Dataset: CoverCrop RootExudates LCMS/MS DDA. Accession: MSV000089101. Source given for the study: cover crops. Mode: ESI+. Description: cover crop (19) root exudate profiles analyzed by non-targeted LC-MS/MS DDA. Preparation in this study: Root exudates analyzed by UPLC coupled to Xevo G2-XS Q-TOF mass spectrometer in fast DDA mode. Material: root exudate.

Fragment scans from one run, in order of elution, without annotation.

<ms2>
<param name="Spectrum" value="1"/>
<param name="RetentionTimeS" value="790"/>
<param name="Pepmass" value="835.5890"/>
<mz>721.3742 356.0728 243.1536 283.0532 431.2705 358.0721 791.7115 700.4539 185.1076 453.4694 794.5653 615.9108 282.0576 355.0758</mz>
<intensity>1.00 0.84 0.71 0.57 0.47 0.44 0.44 0.43 0.40 0.40 0.39 0.38 0.37 0.37</intensity>
</ms2>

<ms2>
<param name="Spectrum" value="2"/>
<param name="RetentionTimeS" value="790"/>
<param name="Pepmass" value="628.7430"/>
<mz>534.3652 372.2002 571.5956 606.4015 554.8633 579.2928 412.7736 173.0969 596.4692 485.3467 506.1954 290.2613 308.1151 416.2607</mz>
<intensity>1.00 0.86 0.84 0.80 0.74 0.72 0.68 0.59 0.52 0.50 0.50 0.48 0.48 0.48</intensity>
</ms2>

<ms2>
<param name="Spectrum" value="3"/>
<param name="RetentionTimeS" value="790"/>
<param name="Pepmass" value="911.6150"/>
<mz>911.6131 168.1261 883.5923 576.3734 438.8222 159.1440 751.4755 543.3854 569.9901 849.3873 403.1051 613.6862 789.1530 664.4464</mz>
<intensity>1.00 0.02 0.01 0.01 0.01 0.01 0.01 0.01 0.01 0.01 0.01 0.01 0.01 0.01</intensity>
</ms2>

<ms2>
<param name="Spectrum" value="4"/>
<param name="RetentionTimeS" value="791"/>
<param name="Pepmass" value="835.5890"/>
<mz>357.0724 356.0813 332.2099 355.0725 173.1063 339.7297 690.4207 237.1607 592.3925 206.1447 194.1279 223.1472 215.1385 794.5332</mz>
<intensity>1.00 0.68 0.65 0.62 0.61 0.56 0.51 0.47 0.44 0.43 0.42 0.42 0.41 0.41</intensity>
</ms2>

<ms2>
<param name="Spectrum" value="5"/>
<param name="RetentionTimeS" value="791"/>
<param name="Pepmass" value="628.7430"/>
<mz>486.3565 235.1555 221.1389 108.0835 206.1331 216.1520 447.2775 411.2407 476.2802 457.3364 380.2607 429.2881 331.1947 233.1768</mz>
<intensity>1.00 0.87 0.82 0.75 0.75 0.69 0.69 0.65 0.64 0.62 0.60 0.60 0.58 0.55</intensity>
</ms2>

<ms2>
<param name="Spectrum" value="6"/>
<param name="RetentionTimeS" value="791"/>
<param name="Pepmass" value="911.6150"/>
<mz>911.6155 794.5905 758.8122 791.4980 629.0356 100.1152 217.1486 661.6643 596.2979 699.9630 667.5340 904.1331 832.0732 720.0992</mz>
<intensity>1.00 0.02 0.02 0.02 0.01 0.01 0.01 0.01 0.01 0.01 0.01 0.01 0.01 0.01</intensity>
</ms2>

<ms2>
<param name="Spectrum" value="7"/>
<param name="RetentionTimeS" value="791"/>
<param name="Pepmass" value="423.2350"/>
<mz>98.9882 139.0530 229.1018 207.0534 278.1308 354.3047 363.3127 366.2004 406.2287 229.2001 283.1104 375.3054 208.1331 268.2299</mz>
<intensity>1.00 0.80 0.59 0.57 0.57 0.57 0.55 0.46 0.46 0.43 0.43 0.43 0.39 0.39</intensity>
</ms2>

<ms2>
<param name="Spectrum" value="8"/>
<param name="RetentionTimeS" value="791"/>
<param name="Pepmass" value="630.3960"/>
<mz>239.1543 586.4632 219.2293 429.2817 210.1489 382.2480 124.0838 557.3627 83.0848 599.3046 588.4401 138.1347 209.1160 397.3901</mz>
<intensity>1.00 0.87 0.85 0.80 0.76 0.76 0.57 0.50 0.48 0.48 0.46 0.44 0.44 0.44</intensity>
</ms2>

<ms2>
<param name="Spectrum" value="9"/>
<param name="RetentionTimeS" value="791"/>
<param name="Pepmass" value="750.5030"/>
<mz>750.5127 159.1355 620.7377 175.1327 131.0706 419.2716 645.0644 593.5052 143.1117 709.3860 221.1070 516.2817 168.1416 209.1266</mz>
<intensity>1.00 0.03 0.03 0.03 0.02 0.02 0.02 0.02 0.02 0.02 0.02 0.02 0.02 0.01</intensity>
</ms2>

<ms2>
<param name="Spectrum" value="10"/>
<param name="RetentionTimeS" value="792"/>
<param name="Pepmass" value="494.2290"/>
<mz>412.2796 224.9378 224.9482 413.2987 476.4521 485.0606 383.1419 109.1036 224.1948 453.3957 324.2252 377.3589 454.3671 91.0569</mz>
<intensity>1.00 0.27 0.25 0.20 0.20 0.19 0.18 0.15 0.14 0.14 0.11 0.11 0.11 0.10</intensity>
</ms2>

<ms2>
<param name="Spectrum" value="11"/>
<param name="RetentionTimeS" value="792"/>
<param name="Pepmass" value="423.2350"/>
<mz>124.9319 98.9849 308.1123 231.0630 383.3354 305.1223 365.1792 98.9912 89.0561 143.0946 243.1412 262.1824 383.2006 85.0639</mz>
<intensity>1.00 0.63 0.51 0.47 0.46 0.43 0.41 0.38 0.37 0.37 0.37 0.33 0.32 0.30</intensity>
</ms2>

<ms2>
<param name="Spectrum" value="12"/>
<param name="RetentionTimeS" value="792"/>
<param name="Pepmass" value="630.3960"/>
<mz>210.1545 246.1550 388.9894 625.7354 386.3358 293.2722 448.3810 589.3804 619.9766 553.3309 390.2514 497.4160 280.9459 408.3800</mz>
<intensity>1.00 0.76 0.76 0.65 0.53 0.50 0.50 0.47 0.47 0.45 0.43 0.43 0.41 0.41</intensity>
</ms2>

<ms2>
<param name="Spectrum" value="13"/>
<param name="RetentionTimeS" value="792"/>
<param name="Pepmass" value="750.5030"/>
<mz>750.5125 115.0774 405.3489 669.4487 477.2976 177.0232 175.1355 564.3455 369.3516 549.3736 500.7594 652.4583 351.1864 543.9794</mz>
<intensity>1.00 0.03 0.02 0.02 0.01 0.01 0.01 0.01 0.01 0.01 0.01 0.01 0.01 0.01</intensity>
</ms2>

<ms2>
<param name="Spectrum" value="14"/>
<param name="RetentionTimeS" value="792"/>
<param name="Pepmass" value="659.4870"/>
<mz>441.2629 430.3147 101.0660 117.0993 560.4717 569.3872 147.0531 349.1935 388.3873 559.3018 343.0679 589.3624 115.0770 207.0593</mz>
<intensity>1.00 0.71 0.69 0.67 0.62 0.53 0.45 0.44 0.40 0.38 0.34 0.34 0.33 0.33</intensity>
</ms2>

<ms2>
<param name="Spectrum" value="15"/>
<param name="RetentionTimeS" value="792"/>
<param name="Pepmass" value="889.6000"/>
<mz>889.5981 133.0861 778.5472 452.3307 535.3500 551.2056 852.3416 805.6222 470.9033 739.2081 832.5208 681.0438 785.8806 875.6974</mz>
<intensity>1.00 0.03 0.02 0.01 0.01 0.01 0.01 0.01 0.01 0.01 0.01 0.01 0.01 0.01</intensity>
</ms2>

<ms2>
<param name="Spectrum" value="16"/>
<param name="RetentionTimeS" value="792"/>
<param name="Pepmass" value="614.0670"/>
<mz>133.0848 415.2638 389.2328 498.5606 223.1396 361.2330 280.2260 315.1768 505.8749 410.2529 331.1854 466.2696 374.3280 389.2486</mz>
<intensity>1.00 1.00 0.74 0.68 0.41 0.41 0.37 0.35 0.34 0.32 0.30 0.30 0.29 0.29</intensity>
</ms2>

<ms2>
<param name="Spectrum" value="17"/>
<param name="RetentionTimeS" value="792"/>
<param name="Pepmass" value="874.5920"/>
<mz>874.5913 517.2433 840.0151 784.8903 845.5981 706.4487 253.1186 355.0611 833.4683 281.1906 481.7541 549.3445 495.2543 693.3919</mz>
<intensity>1.00 0.04 0.03 0.03 0.03 0.03 0.02 0.02 0.02 0.02 0.02 0.02 0.02 0.02</intensity>
</ms2>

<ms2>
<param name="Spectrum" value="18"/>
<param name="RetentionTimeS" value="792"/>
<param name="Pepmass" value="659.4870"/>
<mz>578.4540 563.4449 583.5131 173.1192 373.2282 576.1903 323.1388 457.3479 562.0753 124.0898 625.4786 102.0606 544.4130 554.1827</mz>
<intensity>1.00 0.74 0.62 0.58 0.55 0.55 0.47 0.47 0.47 0.45 0.45 0.43 0.41 0.41</intensity>
</ms2>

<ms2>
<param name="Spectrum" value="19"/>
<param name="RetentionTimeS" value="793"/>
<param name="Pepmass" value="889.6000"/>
<mz>889.5948 89.0652 553.3848 404.1104 218.0991 717.5328 462.5175 873.7021 533.4327 796.5865 173.1178 314.1746 344.3298 707.4484</mz>
<intensity>1.00 0.02 0.01 0.01 0.01 0.01 0.01 0.01 0.01 0.01 0.01 0.01 0.01 0.01</intensity>
</ms2>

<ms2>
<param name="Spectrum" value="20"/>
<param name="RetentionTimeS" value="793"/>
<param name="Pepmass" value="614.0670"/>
<mz>177.1156 454.2788 313.2938 133.0868 614.0715 441.2177 219.2172 389.2273 117.0910 491.3267 516.2235 579.4600 447.3081 608.4135</mz>
<intensity>1.00 0.59 0.57 0.56 0.46 0.44 0.43 0.41 0.39 0.38 0.35 0.35 0.33 0.33</intensity>
</ms2>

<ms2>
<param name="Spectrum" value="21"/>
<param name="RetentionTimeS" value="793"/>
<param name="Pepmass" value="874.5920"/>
<mz>874.5890 59.0491 457.3469 118.0965 555.2626 482.3823 758.0221 698.7693 808.5785 112.0894 731.5508 847.6581 856.8392 856.6038</mz>
<intensity>1.00 0.03 0.02 0.02 0.02 0.02 0.02 0.02 0.02 0.02 0.02 0.02 0.02 0.01</intensity>
</ms2>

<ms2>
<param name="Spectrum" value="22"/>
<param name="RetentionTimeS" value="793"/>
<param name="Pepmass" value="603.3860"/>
<mz>603.3771 587.3660 523.4521 197.1401 516.2357 530.2504 575.3763 573.3244 80.9465 408.6513 160.1115 549.1455 562.3986 238.1061</mz>
<intensity>1.00 0.64 0.53 0.50 0.48 0.44 0.44 0.40 0.36 0.34 0.33 0.33 0.33 0.29</intensity>
</ms2>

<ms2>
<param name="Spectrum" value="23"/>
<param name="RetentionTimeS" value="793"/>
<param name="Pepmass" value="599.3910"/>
<mz>462.2888 371.2333 318.2472 157.1205 322.2264 117.0950 233.1796 521.3290 133.0828 192.1938 159.1382 370.3545 429.2772 554.5347</mz>
<intensity>1.00 0.61 0.59 0.55 0.52 0.49 0.49 0.48 0.42 0.42 0.38 0.38 0.38 0.38</intensity>
</ms2>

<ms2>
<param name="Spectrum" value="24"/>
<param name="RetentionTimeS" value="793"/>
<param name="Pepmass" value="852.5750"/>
<mz>852.5731 824.0520 767.4869 398.2956 104.1012 117.0922 763.6284 659.4761 683.7043 687.5211 698.1232 311.3170 702.5030 823.5845</mz>
<intensity>1.00 0.02 0.02 0.02 0.02 0.02 0.01 0.01 0.01 0.01 0.01 0.01 0.01 0.01</intensity>
</ms2>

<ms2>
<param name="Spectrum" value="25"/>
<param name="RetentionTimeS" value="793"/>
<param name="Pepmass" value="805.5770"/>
<mz>346.7411 458.3518 692.6528 194.1281 564.1053 573.7188 309.2226 233.1743 488.3297 752.1550 187.1190 734.4421 773.5263 117.0897</mz>
<intensity>1.00 0.74 0.68 0.45 0.45 0.45 0.42 0.40 0.40 0.40 0.39 0.39 0.37 0.35</intensity>
</ms2>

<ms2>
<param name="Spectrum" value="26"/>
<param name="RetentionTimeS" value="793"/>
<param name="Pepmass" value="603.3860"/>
<mz>603.3933 459.8567 576.3787 576.3989 228.1675 84.1120 490.8059 540.3587 440.1212 365.2627 337.2238 563.3507 467.3081 321.2809</mz>
<intensity>1.00 0.09 0.09 0.08 0.06 0.06 0.06 0.06 0.06 0.05 0.05 0.05 0.05 0.04</intensity>
</ms2>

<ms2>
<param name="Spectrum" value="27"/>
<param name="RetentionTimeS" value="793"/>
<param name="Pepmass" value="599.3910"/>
<mz>516.2374 525.9772 410.7552 184.1239 117.0916 599.3837 331.2142 245.2218 255.1520 353.2261 554.8539 454.2908 485.4674 504.3131</mz>
<intensity>1.00 0.91 0.64 0.53 0.48 0.47 0.46 0.38 0.38 0.38 0.38 0.37 0.37 0.37</intensity>
</ms2>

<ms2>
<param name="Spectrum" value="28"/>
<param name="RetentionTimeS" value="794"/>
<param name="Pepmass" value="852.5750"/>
<mz>852.5787 572.5778 838.2311 163.0813 441.3026 234.1659 210.1176 297.2126 847.9380 784.2164 291.1796 264.2473 401.3515 478.8469</mz>
<intensity>1.00 0.02 0.02 0.02 0.02 0.01 0.01 0.01 0.01 0.01 0.01 0.01 0.01 0.01</intensity>
</ms2>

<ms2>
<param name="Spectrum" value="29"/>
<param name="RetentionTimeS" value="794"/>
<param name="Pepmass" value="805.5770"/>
<mz>415.2638 793.8633 477.2807 381.1057 479.8860 311.2286 663.1525 726.5087 160.9727 338.2466 427.1884 547.5726 772.5301 709.9648</mz>
<intensity>1.00 0.81 0.61 0.54 0.54 0.53 0.53 0.53 0.49 0.47 0.47 0.47 0.47 0.46</intensity>
</ms2>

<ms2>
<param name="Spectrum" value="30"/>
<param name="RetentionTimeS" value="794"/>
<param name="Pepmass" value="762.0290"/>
<mz>131.0716 273.1949 419.2610 192.1390 117.0912 186.1177 193.1113 318.2540 430.1047 291.2163 222.1270 337.2090 206.1355 195.0025</mz>
<intensity>1.00 0.55 0.53 0.50 0.42 0.38 0.38 0.34 0.34 0.34 0.29 0.26 0.23 0.22</intensity>
</ms2>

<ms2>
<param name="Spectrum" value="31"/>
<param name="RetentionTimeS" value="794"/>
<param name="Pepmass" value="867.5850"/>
<mz>867.5805 667.9370 166.1222 101.1036 463.2187 480.7120 155.1052 481.3407 700.9858 711.8694 564.7224 571.0706 625.7098 775.9102</mz>
<intensity>1.00 0.04 0.02 0.01 0.01 0.01 0.01 0.01 0.01 0.01 0.01 0.01 0.01 0.01</intensity>
</ms2>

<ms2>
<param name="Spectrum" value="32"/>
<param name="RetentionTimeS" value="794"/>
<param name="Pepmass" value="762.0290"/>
<mz>445.2855 194.1233 520.6908 233.1802 206.1373 507.4621 669.4577 186.1229 592.4089 523.4552 680.4604 100.0833 282.0434 494.2507</mz>
<intensity>1.00 0.86 0.68 0.59 0.49 0.46 0.46 0.45 0.45 0.43 0.42 0.41 0.41 0.41</intensity>
</ms2>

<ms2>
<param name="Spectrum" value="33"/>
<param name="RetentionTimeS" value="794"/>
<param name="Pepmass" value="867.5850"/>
<mz>867.5875 226.1675 255.2529 507.3724 741.7720 850.0995 710.2819 776.5368 491.3189 590.8622 850.6306 601.2703 773.9783 831.6126</mz>
<intensity>1.00 0.02 0.02 0.01 0.01 0.01 0.01 0.01 0.01 0.01 0.01 0.01 0.01 0.01</intensity>
</ms2>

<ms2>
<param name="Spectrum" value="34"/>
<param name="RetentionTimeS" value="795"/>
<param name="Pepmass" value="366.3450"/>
<mz>284.2953 285.2995</mz>
<intensity>1.00 0.12</intensity>
</ms2>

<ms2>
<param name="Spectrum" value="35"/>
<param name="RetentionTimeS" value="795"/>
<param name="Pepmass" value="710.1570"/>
<mz>641.1848 661.4739 233.1839 157.0996 611.5266 523.4304 524.1382 141.0788 411.2415 606.5493 564.3848 645.9341 341.3033 600.7222</mz>
<intensity>1.00 0.43 0.40 0.38 0.37 0.33 0.32 0.29 0.29 0.27 0.26 0.26 0.25 0.25</intensity>
</ms2>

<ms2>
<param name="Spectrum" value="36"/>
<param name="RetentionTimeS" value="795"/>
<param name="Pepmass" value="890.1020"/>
<mz>890.1016 166.1307 319.2364 323.2114 349.2699 537.6213 679.4909 698.9050 399.7392 740.6647 790.8320 309.1988 280.1957 723.4868</mz>
<intensity>1.00 0.01 0.01 0.01 0.01 0.01 0.01 0.01 0.01 0.01 0.01 0.01 0.01 0.01</intensity>
</ms2>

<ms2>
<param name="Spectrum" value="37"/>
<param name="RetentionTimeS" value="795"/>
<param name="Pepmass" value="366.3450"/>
<mz>284.2952 285.2992</mz>
<intensity>1.00 0.16</intensity>
</ms2>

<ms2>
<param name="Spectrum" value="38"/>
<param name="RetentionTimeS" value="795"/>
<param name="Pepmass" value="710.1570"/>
<mz>488.1360 102.0654 83.0892 657.2776 115.0727 186.1243 632.9730 429.9141 586.1037 362.2659 465.7716 571.7024 518.9039 273.2578</mz>
<intensity>1.00 0.82 0.80 0.80 0.75 0.71 0.71 0.62 0.60 0.56 0.55 0.53 0.51 0.47</intensity>
</ms2>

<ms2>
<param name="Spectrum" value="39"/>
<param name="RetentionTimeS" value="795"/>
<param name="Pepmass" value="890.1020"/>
<mz>890.0981 544.3635 498.3732 472.2854 686.4911 80.0524 419.3481 557.4003 621.3405 97.0658 708.4533 486.8178 684.2511 715.3098</mz>
<intensity>1.00 0.01 0.01 0.01 0.01 0.01 0.01 0.01 0.01 0.01 0.01 0.01 0.01 0.01</intensity>
</ms2>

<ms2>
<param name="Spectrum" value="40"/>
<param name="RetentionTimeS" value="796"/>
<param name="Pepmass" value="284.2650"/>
<mz>102.0915 97.1086 95.0855 192.1155 130.1192 227.1702 74.0594 128.1089 214.2264 83.0897 86.0987 114.0956 185.1267 85.0993</mz>
<intensity>1.00 0.60 0.55 0.32 0.31 0.28 0.24 0.21 0.19 0.17 0.17 0.17 0.17 0.16</intensity>
</ms2>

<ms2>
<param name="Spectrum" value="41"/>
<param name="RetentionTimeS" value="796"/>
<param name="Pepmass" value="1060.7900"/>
<mz>227.2032 575.3614 281.1761 342.3536 943.5572 826.5518 844.2752 191.1308 767.9825 117.0924 397.2548</mz>
<intensity>1.00 0.07 0.04 0.04 0.04 0.04 0.03 0.03 0.03 0.03 0.03</intensity>
</ms2>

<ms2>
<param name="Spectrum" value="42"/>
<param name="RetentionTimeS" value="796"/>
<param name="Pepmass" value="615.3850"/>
<mz>157.1306 407.9460 104.0724 405.2618 91.0772 231.0609 327.2563 527.1133 556.3944 133.0809 235.1609 411.3526 411.3644 423.2348</mz>
<intensity>1.00 0.65 0.63 0.57 0.55 0.55 0.55 0.53 0.53 0.49 0.49 0.49 0.49 0.49</intensity>
</ms2>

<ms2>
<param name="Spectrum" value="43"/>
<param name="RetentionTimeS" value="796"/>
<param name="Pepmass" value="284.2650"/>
<mz>88.0752 116.1086 102.0881 71.0505 102.0957 144.1369 145.1463 138.1241 214.2273 124.1269 139.1134 261.2508 72.0889 242.2316</mz>
<intensity>1.00 0.98 0.71 0.57 0.37 0.37 0.28 0.27 0.25 0.22 0.20 0.19 0.19 0.19</intensity>
</ms2>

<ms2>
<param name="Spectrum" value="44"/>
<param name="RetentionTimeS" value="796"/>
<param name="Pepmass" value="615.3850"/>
<mz>371.2415 598.5551 483.3614 575.4084 515.4019 534.4684 327.2052 237.0382 395.2468 597.2753 341.1981 175.1341 134.0892 327.2544</mz>
<intensity>1.00 0.84 0.78 0.76 0.72 0.62 0.60 0.58 0.56 0.54 0.52 0.50 0.48 0.48</intensity>
</ms2>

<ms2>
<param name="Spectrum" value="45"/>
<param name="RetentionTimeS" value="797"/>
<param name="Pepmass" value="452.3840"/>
<mz>210.1495 128.0703 111.0434 182.1508 182.1607 211.1599 111.0498 100.0714 364.2055 129.0595 183.1558</mz>
<intensity>1.00 0.45 0.17 0.12 0.10 0.06 0.06 0.05 0.05 0.04 0.04</intensity>
</ms2>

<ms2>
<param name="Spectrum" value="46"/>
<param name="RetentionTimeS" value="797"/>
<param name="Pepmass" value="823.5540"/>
<mz>823.5561 805.7520 117.0925 619.9081 713.4649 599.1411 741.3601 740.7445 272.6954 360.1926 743.5240 763.5291 470.3482 495.2640</mz>
<intensity>1.00 0.02 0.02 0.01 0.01 0.01 0.01 0.01 0.01 0.01 0.01 0.01 0.01 0.01</intensity>
</ms2>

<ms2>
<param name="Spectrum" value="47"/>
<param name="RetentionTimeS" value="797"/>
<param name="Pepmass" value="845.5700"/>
<mz>845.5706 241.2634 233.1765 728.4902 154.1210 751.7794 349.2655 173.1149 683.8951 761.3084 237.1787 800.2977 410.3380 426.3293</mz>
<intensity>1.00 0.03 0.01 0.01 0.01 0.01 0.01 0.01 0.01 0.01 0.01 0.01 0.01 0.01</intensity>
</ms2>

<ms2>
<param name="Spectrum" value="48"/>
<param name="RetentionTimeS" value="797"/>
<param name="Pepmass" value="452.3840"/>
<mz>210.1498 182.1547 128.0693 111.0449 128.0771 211.1527 100.0741 110.0598 100.1095</mz>
<intensity>1.00 0.31 0.28 0.24 0.15 0.09 0.06 0.04 0.04</intensity>
</ms2>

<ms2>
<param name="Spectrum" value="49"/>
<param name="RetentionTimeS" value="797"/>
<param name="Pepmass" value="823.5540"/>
<mz>823.5526 534.2216 540.4716 741.4954 621.4129 117.1025 761.5779 201.1262 774.5234 122.0670 668.9172 735.5112 416.3052 791.3209</mz>
<intensity>1.00 0.02 0.02 0.02 0.02 0.01 0.01 0.01 0.01 0.01 0.01 0.01 0.01 0.01</intensity>
</ms2>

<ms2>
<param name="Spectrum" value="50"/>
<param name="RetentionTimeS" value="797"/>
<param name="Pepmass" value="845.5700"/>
<mz>845.5690 253.2204 297.0871 173.1239 233.1777 774.0516 688.1119 611.0057 762.7005 133.0876 175.1342 187.1244 602.6444 839.1166</mz>
<intensity>1.00 0.01 0.01 0.01 0.01 0.01 0.01 0.01 0.01 0.01 0.01 0.01 0.01 0.01</intensity>
</ms2>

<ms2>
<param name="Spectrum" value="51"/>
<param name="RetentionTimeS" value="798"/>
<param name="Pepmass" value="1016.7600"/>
<mz>1016.7476 227.2015 271.2265 228.2069 359.2920</mz>
<intensity>1.00 0.14 0.01 0.01 0.01</intensity>
</ms2>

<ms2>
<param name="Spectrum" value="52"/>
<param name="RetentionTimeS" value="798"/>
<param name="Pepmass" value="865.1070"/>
<mz>865.1167 186.1239 117.0967 151.0860 215.1402 505.3265 209.1229 244.1637 215.1543 375.2490 213.9363 302.2106 273.1848 721.4663</mz>
<intensity>1.00 0.62 0.52 0.33 0.31 0.28 0.26 0.25 0.24 0.20 0.19 0.19 0.17 0.17</intensity>
</ms2>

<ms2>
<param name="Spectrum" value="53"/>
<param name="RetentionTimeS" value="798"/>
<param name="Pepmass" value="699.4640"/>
<mz>699.4673 366.2617 522.8623 115.0749 175.1292 459.4727 535.4907 283.2750 622.4335 664.5876 677.4423 59.0494 584.3831 133.0829</mz>
<intensity>1.00 0.04 0.03 0.02 0.02 0.02 0.02 0.02 0.02 0.02 0.01 0.01 0.01 0.01</intensity>
</ms2>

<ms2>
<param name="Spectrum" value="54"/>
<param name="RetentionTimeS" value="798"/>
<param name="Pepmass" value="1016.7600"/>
<mz>1016.7479 227.2001 228.2074 1000.7208</mz>
<intensity>1.00 0.13 0.01 0.01</intensity>
</ms2>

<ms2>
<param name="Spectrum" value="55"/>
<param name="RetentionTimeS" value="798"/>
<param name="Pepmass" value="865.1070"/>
<mz>865.1134 117.0928 302.2124 244.1638 175.1315 186.1249 560.2538 233.1754 151.0857 303.2141 505.3348 667.4219 238.1454 165.1113</mz>
<intensity>1.00 0.42 0.39 0.30 0.27 0.21 0.19 0.18 0.17 0.16 0.14 0.14 0.13 0.13</intensity>
</ms2>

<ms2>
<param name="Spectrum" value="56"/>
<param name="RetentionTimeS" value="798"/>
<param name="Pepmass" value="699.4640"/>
<mz>699.4721 499.3195 303.2021 573.4119 511.4166 654.2161 487.7613 341.2169 173.0653 238.1435 211.1051 525.1813 605.4014 665.4377</mz>
<intensity>1.00 0.06 0.03 0.02 0.02 0.02 0.01 0.01 0.01 0.01 0.01 0.01 0.01 0.01</intensity>
</ms2>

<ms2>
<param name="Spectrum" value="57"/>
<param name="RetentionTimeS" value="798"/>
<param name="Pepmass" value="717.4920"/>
<mz>117.0910 175.1360 186.1359 717.5005 219.1617 233.1716 389.2440 505.3367 175.1257 447.3000 177.1138 215.1664 171.1206 344.2722</mz>
<intensity>1.00 0.81 0.46 0.44 0.36 0.36 0.33 0.27 0.27 0.26 0.25 0.25 0.21 0.21</intensity>
</ms2>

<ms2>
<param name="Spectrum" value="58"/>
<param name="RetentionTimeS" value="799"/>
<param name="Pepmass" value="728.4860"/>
<mz>728.4954 727.9849</mz>
<intensity>1.00 0.01</intensity>
</ms2>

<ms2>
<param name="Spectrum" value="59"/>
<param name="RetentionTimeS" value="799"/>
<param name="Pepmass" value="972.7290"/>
<mz>972.7199 227.2017 228.2041 955.7029 359.2806</mz>
<intensity>1.00 0.23 0.02 0.01 0.01</intensity>
</ms2>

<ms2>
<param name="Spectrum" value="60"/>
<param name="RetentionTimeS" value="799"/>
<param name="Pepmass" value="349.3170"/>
<mz>95.0862 109.0974 81.0692 135.0473 109.1057 123.1182 121.1010 123.1269 307.2377 111.0849 153.1322 93.0681 97.1057 83.0878</mz>
<intensity>1.00 0.78 0.67 0.60 0.57 0.52 0.49 0.47 0.41 0.39 0.37 0.34 0.31 0.28</intensity>
</ms2>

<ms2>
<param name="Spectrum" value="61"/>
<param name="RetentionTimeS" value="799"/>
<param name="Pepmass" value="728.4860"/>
<mz>728.4951 727.9852</mz>
<intensity>1.00 0.01</intensity>
</ms2>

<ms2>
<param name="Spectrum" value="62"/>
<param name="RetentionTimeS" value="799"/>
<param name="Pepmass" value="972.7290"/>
<mz>972.7197 227.2009 228.2068 359.2851</mz>
<intensity>1.00 0.20 0.02 0.01</intensity>
</ms2>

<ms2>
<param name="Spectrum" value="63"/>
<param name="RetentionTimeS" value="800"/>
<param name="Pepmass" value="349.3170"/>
<mz>97.0984 83.0860 197.1354 95.0859 207.0082 179.0733 123.1147 109.1035 304.1927 97.0580 135.1188 195.9288 331.1736 137.1320</mz>
<intensity>1.00 0.92 0.74 0.62 0.57 0.54 0.52 0.51 0.42 0.40 0.38 0.37 0.37 0.35</intensity>
</ms2>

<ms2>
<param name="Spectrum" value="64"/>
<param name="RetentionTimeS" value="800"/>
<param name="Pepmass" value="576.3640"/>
<mz>534.5237 519.1874 533.7493 546.5345 558.4760 219.1555 395.7441 353.1877 533.2230 559.3649 81.0714 173.1229 405.3299 479.4129</mz>
<intensity>1.00 0.95 0.79 0.74 0.74 0.71 0.71 0.68 0.68 0.68 0.63 0.63 0.63 0.63</intensity>
</ms2>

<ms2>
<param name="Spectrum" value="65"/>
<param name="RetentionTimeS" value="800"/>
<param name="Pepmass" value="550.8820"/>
<mz>173.1563 447.2686 282.1038 458.3259 109.1076 266.2217 496.2722 231.1995 429.2709 460.3801 117.0967 541.1269 404.2321 81.0290</mz>
<intensity>1.00 0.90 0.72 0.48 0.42 0.35 0.35 0.34 0.34 0.34 0.32 0.32 0.30 0.28</intensity>
</ms2>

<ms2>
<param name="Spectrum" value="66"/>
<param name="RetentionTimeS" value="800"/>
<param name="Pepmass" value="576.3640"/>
<mz>200.1480 423.2663 503.4501 337.7245 480.4194 535.2426 277.1824 557.5264 209.2050 173.1544 217.0368 265.2481 293.2056 321.1749</mz>
<intensity>1.00 0.69 0.68 0.59 0.56 0.53 0.50 0.43 0.38 0.37 0.35 0.35 0.35 0.35</intensity>
</ms2>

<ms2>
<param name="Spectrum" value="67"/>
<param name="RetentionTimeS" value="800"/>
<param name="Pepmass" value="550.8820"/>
<mz>335.2133 173.1533 117.0923 143.1107 546.2783 279.1371 280.1580 535.2482 108.0874 385.3946 222.9730 281.2966 469.3786 59.0472</mz>
<intensity>1.00 0.91 0.66 0.66 0.50 0.47 0.47 0.45 0.42 0.42 0.41 0.41 0.41 0.39</intensity>
</ms2>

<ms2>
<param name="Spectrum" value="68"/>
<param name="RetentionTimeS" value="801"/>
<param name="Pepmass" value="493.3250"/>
<mz>327.2556 493.3269 328.2579 349.2328 57.0767 453.3153 99.1208 100.1249</mz>
<intensity>1.00 0.15 0.12 0.08 0.05 0.04 0.04 0.03</intensity>
</ms2>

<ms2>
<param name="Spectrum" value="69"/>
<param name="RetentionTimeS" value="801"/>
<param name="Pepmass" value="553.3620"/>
<mz>110.1030 513.4010 256.2578 362.2269 297.2784 138.0957 85.1003 343.3069 536.4748 289.1535 150.1399 380.3934 467.7889 327.2664</mz>
<intensity>1.00 0.73 0.69 0.68 0.55 0.48 0.47 0.41 0.41 0.37 0.33 0.33 0.33 0.31</intensity>
</ms2>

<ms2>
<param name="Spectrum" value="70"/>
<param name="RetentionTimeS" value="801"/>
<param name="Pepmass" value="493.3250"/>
<mz>327.2535 328.2609 349.2361</mz>
<intensity>1.00 0.16 0.03</intensity>
</ms2>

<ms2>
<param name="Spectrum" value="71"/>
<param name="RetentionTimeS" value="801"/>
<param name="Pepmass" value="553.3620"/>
<mz>402.2604 217.0813 299.1786 365.7319 405.3781 477.3695 152.1029 404.2703 539.3420 223.0731 280.1877 151.1238 205.1920 550.5422</mz>
<intensity>1.00 0.86 0.73 0.66 0.66 0.64 0.61 0.61 0.59 0.55 0.55 0.52 0.50 0.50</intensity>
</ms2>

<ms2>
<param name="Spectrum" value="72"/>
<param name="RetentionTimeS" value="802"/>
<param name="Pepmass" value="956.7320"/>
<mz>956.7264 227.2038 346.7476 883.7400 228.2065 811.3998 680.4964 883.6077 621.4349 229.2087 852.6084 728.4666 637.4124 794.5912</mz>
<intensity>1.00 0.10 0.02 0.02 0.02 0.02 0.01 0.01 0.01 0.01 0.01 0.01 0.01 0.01</intensity>
</ms2>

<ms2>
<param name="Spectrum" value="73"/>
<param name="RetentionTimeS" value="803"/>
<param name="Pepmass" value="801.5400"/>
<mz>801.5426 108.0840 461.1445 117.0913 505.3272 624.4051 703.5778 759.0258 779.9538 313.6999 292.2045 319.2722 755.6324 225.2290</mz>
<intensity>1.00 0.01 0.01 0.01 0.01 0.01 0.01 0.01 0.01 0.01 0.01 0.01 0.01 0.01</intensity>
</ms2>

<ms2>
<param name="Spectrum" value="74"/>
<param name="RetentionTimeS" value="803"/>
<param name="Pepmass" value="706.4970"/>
<mz>619.5185 451.2767 138.1161 405.2175 291.2218 647.5074 175.1318 117.0955 513.4531 696.4802 59.0540 202.0898 99.0801 167.0733</mz>
<intensity>1.00 0.36 0.36 0.35 0.33 0.32 0.31 0.30 0.28 0.28 0.27 0.27 0.24 0.23</intensity>
</ms2>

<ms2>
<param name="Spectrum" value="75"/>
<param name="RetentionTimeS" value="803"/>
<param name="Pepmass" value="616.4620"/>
<mz>327.2545 328.2582 438.2176 129.0528</mz>
<intensity>1.00 0.14 0.03 0.03</intensity>
</ms2>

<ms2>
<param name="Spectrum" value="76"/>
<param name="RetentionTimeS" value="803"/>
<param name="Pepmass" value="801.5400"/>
<mz>801.5454 313.2948 117.0996 195.1420 576.7237 103.0719 665.1183 722.2527 729.5431 379.2336 685.8912 761.4684 753.6122 262.1924</mz>
<intensity>1.00 0.02 0.02 0.01 0.01 0.01 0.01 0.01 0.01 0.01 0.01 0.01 0.01 0.01</intensity>
</ms2>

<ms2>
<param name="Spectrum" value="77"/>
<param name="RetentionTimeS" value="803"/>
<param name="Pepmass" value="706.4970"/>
<mz>706.4933 175.1378 635.2794 682.7736 175.1273 501.3768 183.1096 621.4279 579.3179 108.0864 352.3202 245.1959 117.0884 441.2993</mz>
<intensity>1.00 0.59 0.44 0.38 0.32 0.27 0.26 0.26 0.25 0.24 0.23 0.21 0.20 0.20</intensity>
</ms2>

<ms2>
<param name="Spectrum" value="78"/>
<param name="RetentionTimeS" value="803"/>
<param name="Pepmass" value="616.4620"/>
<mz>327.2541 328.2563 201.1201 129.0557</mz>
<intensity>1.00 0.24 0.06 0.04</intensity>
</ms2>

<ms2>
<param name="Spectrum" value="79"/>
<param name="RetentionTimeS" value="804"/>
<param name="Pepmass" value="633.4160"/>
<mz>633.4178 410.2589 518.3524 516.8679 424.2746 597.4842 562.3841 81.0390 418.7617 282.0581 588.4273 329.1752 407.2320 490.3396</mz>
<intensity>1.00 0.31 0.28 0.22 0.21 0.18 0.17 0.17 0.17 0.15 0.15 0.14 0.14 0.14</intensity>
</ms2>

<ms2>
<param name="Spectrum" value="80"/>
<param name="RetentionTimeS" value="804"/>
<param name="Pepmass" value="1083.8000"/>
<mz>896.5966 793.7412 484.3456 758.0411 757.4172 621.3847 854.5519 800.0136 712.7812 265.9750 729.5103 559.7332 926.8862 846.0718</mz>
<intensity>1.00 0.86 0.82 0.79 0.70 0.55 0.52 0.50 0.48 0.43 0.43 0.41 0.41 0.39</intensity>
</ms2>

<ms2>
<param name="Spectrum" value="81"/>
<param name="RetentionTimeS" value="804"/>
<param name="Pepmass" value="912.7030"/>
<mz>912.7040 227.2021 228.2054 891.9995 226.1701 285.7241 175.1334 328.7589 245.1583 365.2466 830.9696 832.7157 902.9634 241.1628</mz>
<intensity>1.00 0.11 0.01 0.01 0.01 0.01 0.01 0.01 0.01 0.01 0.01 0.01 0.01 0.01</intensity>
</ms2>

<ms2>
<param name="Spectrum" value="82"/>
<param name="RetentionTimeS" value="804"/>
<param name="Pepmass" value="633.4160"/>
<mz>133.0914 371.3431 476.7967 585.3676 134.0924 438.2740 589.4692 203.1450 219.1641 424.7549 180.1343 159.1222 604.1381 104.0739</mz>
<intensity>1.00 0.82 0.75 0.58 0.53 0.47 0.47 0.45 0.45 0.43 0.41 0.39 0.39 0.37</intensity>
</ms2>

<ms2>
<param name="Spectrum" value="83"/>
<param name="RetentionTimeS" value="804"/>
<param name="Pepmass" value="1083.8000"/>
<mz>874.9877 896.6309 728.4928 762.5197 801.5327 1051.7072 231.1635 646.1227 430.2642 540.1357 771.4474 901.3572 1065.8149</mz>
<intensity>1.00 1.00 0.87 0.80 0.80 0.80 0.63 0.63 0.60 0.60 0.60 0.60 0.60</intensity>
</ms2>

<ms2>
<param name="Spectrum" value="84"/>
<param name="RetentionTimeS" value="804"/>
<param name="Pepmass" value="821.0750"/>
<mz>821.0790 244.1760 563.3958 157.1023 186.1251 695.4755 302.2208 165.0998 215.1402 281.6913 754.8278 117.0943 233.1754 811.5540</mz>
<intensity>1.00 0.66 0.66 0.66 0.62 0.54 0.49 0.49 0.45 0.45 0.44 0.41 0.40 0.39</intensity>
</ms2>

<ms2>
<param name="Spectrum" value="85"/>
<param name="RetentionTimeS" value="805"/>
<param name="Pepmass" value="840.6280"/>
<mz>227.1997 228.2048 271.2298 185.1145</mz>
<intensity>1.00 0.11 0.04 0.04</intensity>
</ms2>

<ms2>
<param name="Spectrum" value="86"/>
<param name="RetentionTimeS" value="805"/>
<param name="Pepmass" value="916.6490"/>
<mz>916.6405 238.1644 223.1391 875.6072 347.2291 361.7467 175.1340 478.8343 505.3037 519.2924 715.5739 572.3972 668.4179 710.4904</mz>
<intensity>1.00 0.15 0.12 0.10 0.10 0.09 0.08 0.08 0.08 0.07 0.07 0.07 0.07 0.07</intensity>
</ms2>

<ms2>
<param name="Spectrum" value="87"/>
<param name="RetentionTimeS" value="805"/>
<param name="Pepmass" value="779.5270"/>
<mz>779.5385 397.2986 694.9644 108.0898 564.4641 761.5706 636.3376 471.3894 480.3607 606.5399 661.4575 233.1755 479.1983 616.8817</mz>
<intensity>1.00 0.02 0.02 0.01 0.01 0.01 0.01 0.01 0.01 0.01 0.01 0.01 0.01 0.01</intensity>
</ms2>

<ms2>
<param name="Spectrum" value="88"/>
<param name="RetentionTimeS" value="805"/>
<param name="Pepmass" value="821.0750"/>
<mz>157.1047 821.0682 215.1467 252.1631 302.2115 521.3319 369.2332 545.3759 223.1386 133.0892 165.0998 175.1285 81.0334 579.3788</mz>
<intensity>1.00 0.91 0.89 0.80 0.73 0.72 0.60 0.60 0.52 0.52 0.48 0.48 0.47 0.44</intensity>
</ms2>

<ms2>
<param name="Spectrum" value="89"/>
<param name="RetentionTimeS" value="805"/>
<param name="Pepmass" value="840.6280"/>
<mz>227.2014 228.2041 359.2833</mz>
<intensity>1.00 0.06 0.05</intensity>
</ms2>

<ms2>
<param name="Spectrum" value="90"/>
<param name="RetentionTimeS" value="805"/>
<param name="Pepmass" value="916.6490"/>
<mz>157.1038 215.1441 521.3747 117.0924 654.4286 223.1452 527.3825 702.5181 59.0507 177.1237 433.2861 244.3053 197.1222 151.0840</mz>
<intensity>1.00 0.68 0.64 0.61 0.58 0.56 0.56 0.50 0.47 0.46 0.44 0.42 0.39 0.38</intensity>
</ms2>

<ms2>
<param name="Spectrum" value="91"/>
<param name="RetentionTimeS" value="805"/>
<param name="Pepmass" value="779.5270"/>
<mz>779.5274 292.1670 558.8250 772.6129 280.2331 427.3215 524.3554 751.4059 175.1293 737.9980 209.1422 176.1362 331.6960 612.4350</mz>
<intensity>1.00 0.03 0.03 0.02 0.02 0.02 0.02 0.02 0.02 0.02 0.02 0.02 0.01 0.01</intensity>
</ms2>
